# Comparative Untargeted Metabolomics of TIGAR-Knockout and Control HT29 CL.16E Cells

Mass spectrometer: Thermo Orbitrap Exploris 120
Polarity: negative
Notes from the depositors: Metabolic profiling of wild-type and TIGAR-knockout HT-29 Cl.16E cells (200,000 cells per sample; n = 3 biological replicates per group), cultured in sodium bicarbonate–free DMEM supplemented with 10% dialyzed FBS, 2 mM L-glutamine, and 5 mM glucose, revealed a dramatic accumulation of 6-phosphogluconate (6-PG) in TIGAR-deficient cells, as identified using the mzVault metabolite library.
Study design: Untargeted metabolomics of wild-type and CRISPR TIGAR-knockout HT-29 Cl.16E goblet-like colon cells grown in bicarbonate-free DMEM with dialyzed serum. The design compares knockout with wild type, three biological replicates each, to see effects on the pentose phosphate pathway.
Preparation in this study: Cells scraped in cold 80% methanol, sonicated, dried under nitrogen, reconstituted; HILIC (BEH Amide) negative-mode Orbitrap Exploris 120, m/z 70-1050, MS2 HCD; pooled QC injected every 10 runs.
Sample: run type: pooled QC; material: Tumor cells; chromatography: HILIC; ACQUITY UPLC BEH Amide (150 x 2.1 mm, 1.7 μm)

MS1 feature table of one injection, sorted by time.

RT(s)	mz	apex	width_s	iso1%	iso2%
7	160.0376	1.0e5	2	-	-
12	160.0376	1.2e5	2	-	-
18	160.0377	1.4e5	2	-	-
18	161.0218	8.3e4	3	-	-
30	305.0560	8.4e4	34	-	-
31	373.1360	1.3e5	26	-	-
32	287.1429	3.5e5	3	32	-
32	272.1197	3.0e5	2	27	-
32	274.1248	3.0e5	3	28	-
32	280.1351	2.4e5	3	26	-
33	281.0596	3.1e5	3	27	-
33	259.1115	2.9e5	3	23	-
33	266.1198	1.1e5	2	-	-
33	258.0357	1.1e5	3	-	-
33	276.1114	9.7e4	3	-	-
34	241.5739	2.2e5	2	-	-
34	249.5788	9.5e4	2	-	-
34	234.5659	6.8e4	2	-	-
34	198.9996	8.2e4	2	-	-
34	227.0561	7.4e4	1	-	-
35	305.1405	6.8e5	2	-	-
35	231.9922	3.3e5	2	-	-
35	350.1247	2.4e5	2	-	-
35	226.9945	2.2e5	2	-	-
35	246.0080	1.6e5	1	-	-
35	285.1167	1.2e5	1	-	-
35	367.2153	6.4e5	2	-	-
35	347.2254	6.4e5	2	-	-
35	323.1898	4.1e5	2	-	-
35	217.9764	4.0e5	2	-	-
35	234.9838	3.9e5	2	-	-
35	245.0121	3.4e5	2	-	-
35	365.2363	3.3e5	2	-	-
35	203.0021	3.2e5	3	-	-
35	333.1714	3.2e5	2	-	-
35	188.9863	3.1e5	3	-	-
35	335.2262	2.8e5	2	-	-
35	201.0227	2.6e5	2	-	-
35	230.9967	2.5e5	2	-	-
35	365.0724	2.2e5	1	-	-
35	375.2569	2.1e5	3	-	-
35	224.0565	2.1e5	3	-	-
35	395.2621	1.9e5	3	-	-
35	172.0112	1.9e5	2	-	-
35	319.1949	1.8e5	1	-	-
35	152.0354	1.8e5	5	-	-
35	259.1193	1.7e5	1	-	-
35	251.1323	1.7e5	2	-	-
35	236.9809	1.7e5	2	-	-
35	237.1167	4.9e5	2	-	-
35	244.9971	4.1e5	1	-	-
35	168.9893	4.0e5	3	-	-
35	377.2725	2.8e5	3	-	-
35	215.9969	1.5e5	2	-	-
35	218.9864	1.2e5	2	-	-
36	209.0853	4.7e5	2	-	-
36	365.1389	3.5e5	4	-	-
36	226.0179	2.5e5	2	-	-
36	162.9824	2.4e5	3	-	-
36	318.1584	1.6e5	5	-	-
36	361.1320	1.6e5	2	-	-
36	162.9028	1.3e5	2	-	-
36	243.9923	1.2e5	2	-	-
36	349.2046	4.3e5	3	-	-
36	281.1429	3.8e5	2	-	-
36	211.0361	3.4e5	3	-	-
36	197.0283	3.2e5	2	-	-
36	279.1273	2.8e5	3	-	-
36	222.0035	2.7e5	3	-	-
36	366.1421	2.0e5	2	-	-
36	368.1991	1.9e5	2	-	-
36	209.0675	1.6e5	2	-	-
36	233.9714	1.3e5	2	-	-
36	188.0022	1.2e5	3	-	-
36	209.0490	1.1e5	2	-	-
36	251.0958	6.5e5	2	-	-
36	213.0154	5.6e5	2	-	-
36	253.8096	3.9e5	2	-	-
36	255.1060	3.8e5	2	-	-
36	281.1217	3.5e5	2	-	-
36	365.1763	2.2e5	4	-	-
36	212.0022	2.2e5	3	-	-
36	349.1440	1.8e5	2	-	-
36	340.1670	1.7e5	1	-	-
36	384.0546	1.5e5	2	-	-
37	303.1999	6.1e5	2	-	-
37	351.1605	5.4e5	3	-	-
37	253.0398	2.2e5	6	-	-
37	227.8304	2.1e5	3	-	-
37	254.8173	1.2e5	2	-	-
37	321.1530	1.1e5	2	-	-
37	262.0957	5.3e5	3	-	-
37	341.1787	3.8e5	5	-	-
37	355.1944	3.5e5	4	-	-
37	327.1639	2.9e5	4	-	-
37	321.1743	2.8e5	3	-	-
37	152.9864	2.3e5	3	-	-
37	184.0019	2.1e5	2	-	-
37	305.2156	2.0e5	2	-	-
37	277.0177	2.0e5	4	-	-
37	337.7398	1.7e5	2	-	-
37	279.0545	1.5e5	3	-	-
37	395.1503	1.5e5	2	-	-
37	259.0646	1.5e5	3	-	-
37	192.9812	1.4e5	2	-	-
37	381.9528	1.3e5	2	-	-
37	168.0665	1.2e5	1	-	-
37	307.1374	1.1e5	2	-	-
37	369.0433	4.0e5	3	-	-
37	385.0744	3.1e5	3	31	-
37	228.0449	2.9e5	3	-	-
37	277.1843	2.7e5	2	-	-
37	250.1449	2.7e5	2	-	-
37	226.0291	2.1e5	3	-	-
37	243.0560	1.8e5	1	-	-
37	294.1379	1.6e5	2	-	-
37	291.1603	1.5e5	2	-	-
37	337.3113	1.4e5	3	-	-
37	198.0771	1.1e5	2	-	-
37	227.2015	1.0e5	2	-	-
37	208.0650	9.9e4	3	-	-
37	185.0455	9.9e4	2	-	-
37	331.2675	9.8e4	1	-	-
37	185.0820	9.5e4	2	-	-
37	254.1031	8.6e4	2	-	-
38	234.0644	4.7e5	3	24	-
38	185.0277	2.4e5	2	-	-
38	166.0146	2.3e5	3	-	-
38	285.1343	2.3e5	5	-	-
38	247.0722	2.0e5	5	35	-
38	242.0694	1.8e5	3	-	-
38	397.0382	1.5e5	2	-	-
38	282.2520	1.2e5	2	-	-
38	393.0442	1.2e5	2	-	-
38	221.0818	9.2e4	1	-	-
38	179.0351	9.1e4	2	-	-
38	213.1496	8.9e4	2	-	-
38	211.1340	8.6e4	2	-	-
38	195.1390	7.9e4	1	-	-
38	279.0291	7.5e4	4	-	-
38	390.2679	4.2e5	3	22	-
38	199.0070	2.5e5	2	-	-
38	215.8377	2.2e5	5	-	-
38	244.4961	1.2e5	3	-	-
38	269.2123	9.8e4	2	-	-
38	198.0346	8.3e4	1	-	-
38	367.0639	3.7e5	3	30	-
38	240.0562	3.6e5	2	-	-
38	388.2521	3.5e5	3	21	-
38	249.1532	2.1e5	2	-	-
38	155.0285	1.4e5	2	-	-
38	159.0346	1.4e5	1	-	-
38	182.9969	1.1e5	5	-	-
38	217.8358	9.0e4	3	-	-
39	273.1345	4.4e5	5	17	-
39	196.0251	3.9e5	2	-	-
39	396.1456	2.3e5	4	-	-
39	240.0324	2.1e5	3	-	-
39	160.0377	1.8e5	6	-	-
39	211.8826	1.4e5	2	-	-
39	352.2153	1.2e5	3	-	-
39	382.1297	1.0e5	4	-	-
39	161.0217	9.0e4	2	-	-
39	160.9144	7.3e4	1	-	-
39	362.2363	1.9e5	3	18	-
39	291.9897	7.6e4	3	-	-
39	316.7392	2.0e5	6	-	-
39	240.0260	1.7e5	3	-	-
39	318.7374	9.2e4	5	-	-
40	334.2058	8.3e4	3	-	-
40	238.9592	1.8e5	4	-	-
40	180.0342	8.0e4	4	-	-
41	171.0121	3.5e5	3	8	-
41	249.0320	1.5e5	3	-	-
41	225.1496	1.3e5	4	-	-
41	273.0164	7.5e4	4	-	-
41	378.1400	7.3e4	4	-	-
41	162.9134	7.3e4	3	-	-
41	174.0230	3.9e5	3	7	-
41	289.9589	1.4e5	4	-	-
41	345.0722	1.2e5	3	-	-
41	304.1151	8.9e4	6	-	-
41	341.1876	8.3e4	1	-	-
41	272.0455	7.1e4	3	-	-
41	325.1575	4.8e5	2	19	-
41	182.0207	4.5e5	2	-	-
41	264.1089	4.2e5	3	11	-
41	242.0420	1.9e5	3	-	-
41	328.1189	1.5e5	2	21	-
41	160.0376	1.3e5	3	-	-
41	164.9864	1.3e5	4	-	-
41	153.0306	8.4e4	3	-	-
42	354.1080	4.7e5	2	13	4
42	369.0557	3.6e5	2	26	-
42	263.0232	2.2e5	3	15	-
42	370.0818	1.8e5	2	-	-
42	195.0410	1.2e5	7	-	-
42	213.0404	8.9e4	2	-	-
42	373.1358	3.3e5	6	-	-
42	193.0904	3.0e5	2	-	-
